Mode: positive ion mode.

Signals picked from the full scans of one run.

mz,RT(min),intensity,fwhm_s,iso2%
458.759,0.79,1.2e3,3,-
122.923,0.79,1.0e3,4,-
544.717,0.79,9.1e2,3,-
460.757,0.79,6.3e2,3,-
796.594,0.79,3.1e2,2,-
878.550,0.79,2.8e2,3,-
124.924,0.79,2.3e2,3,-
543.726,0.79,1.5e2,2,-
418.946,0.80,3.2e2,2,-
213.073,0.82,8.9e2,2,-
224.986,0.82,4.5e2,2,-
187.032,0.83,2.6e2,2,-
331.097,0.84,7.3e2,2,-
323.937,0.84,5.3e2,2,-
130.381,0.84,4.9e2,2,-
258.109,0.84,2.8e2,3,-
293.142,0.84,2.1e2,3,-
131.057,0.84,2.0e2,4,-
101.072,0.84,1.6e2,3,-
130.038,0.85,7.9e2,3,-
104.100,0.85,6.4e2,4,-
148.063,0.86,3.4e2,3,-
455.106,0.89,6.4e2,3,-
353.079,0.91,2.8e2,2,-
458.177,0.92,1.0e3,2,-
147.075,0.92,8.3e2,7,-
116.385,0.92,5.6e2,2,-
531.056,0.92,4.4e2,2,-
489.181,0.92,3.1e2,3,-
639.167,0.92,2.6e2,3,-
577.046,0.92,1.8e2,3,-
280.081,0.93,1.7e3,3,-
344.077,0.93,1.1e3,2,-
298.092,0.93,7.8e2,2,-
721.107,0.93,4.3e2,2,-
117.073,0.93,2.5e2,4,-
767.102,0.93,2.1e2,2,-
256.078,0.93,1.9e2,2,-
703.103,0.93,1.8e2,2,-
695.067,0.93,1.8e2,3,-
804.105,0.93,1.8e2,2,-
182.029,0.94,7.9e2,2,-
136.043,0.94,5.5e2,2,-
244.090,0.94,5.4e2,3,-
318.037,0.94,3.9e2,3,-
461.986,0.94,3.8e2,3,-
118.034,0.94,3.6e2,2,-
570.093,0.94,3.0e2,3,-
1041.124,0.94,1.8e2,3,-
741.053,0.94,1.7e2,2,-
571.088,0.94,1.7e2,3,-
543.115,0.95,4.1e2,5,-
383.063,0.95,2.5e2,4,-
664.095,0.95,2.4e2,3,-
499.940,0.96,2.2e2,3,-
263.013,0.96,4.9e2,10,10
453.954,0.96,3.3e2,4,-
562.062,0.96,1.9e2,6,-
277.029,0.98,1.4e2,7,-
382.053,0.99,2.3e2,4,-
118.086,0.99,1.8e2,5,-
309.090,1.16,1.9e2,6,-
182.029,1.28,6.4e2,3,12
344.077,1.28,6.0e2,3,-
382.033,1.28,3.0e2,3,21
477.946,1.28,2.2e2,3,-
767.090,1.28,1.9e2,4,-
118.032,1.28,1.8e2,3,-
899.951,1.28,1.7e2,2,-
396.987,1.28,1.7e2,3,19
118.086,1.29,3.2e2,3,-
277.028,1.43,1.7e2,16,-
308.073,1.45,2.0e3,7,-
310.086,1.45,3.4e2,8,-
309.091,1.46,6.0e2,8,-
179.048,1.46,3.4e2,7,8
141.960,1.49,1.5e2,73,-
482.098,1.50,1.6e2,7,-
664.098,1.51,1.4e2,6,-
211.964,1.66,1.6e2,7,-
130.049,1.67,2.6e2,10,-
332.127,1.83,9.5e2,3,-
308.082,1.87,2.8e2,5,-
307.072,1.88,9.5e2,4,-
613.142,1.88,9.4e2,3,-
484.104,1.88,3.6e2,4,18
182.081,1.88,2.5e2,5,-
615.144,1.88,1.5e2,3,-
355.070,1.89,1.6e2,5,-
132.101,1.97,3.9e2,3,-
121.064,2.00,2.5e2,3,-
147.041,2.03,7.4e2,2,-
164.074,2.04,3.0e2,3,-
116.071,2.04,1.7e2,4,-
132.100,2.06,4.4e2,3,-
180.088,2.17,2.1e2,3,-
124.038,2.19,4.5e2,3,-
306.097,2.24,1.6e2,3,-
538.112,2.30,9.9e2,3,14
146.061,2.36,2.2e2,3,-
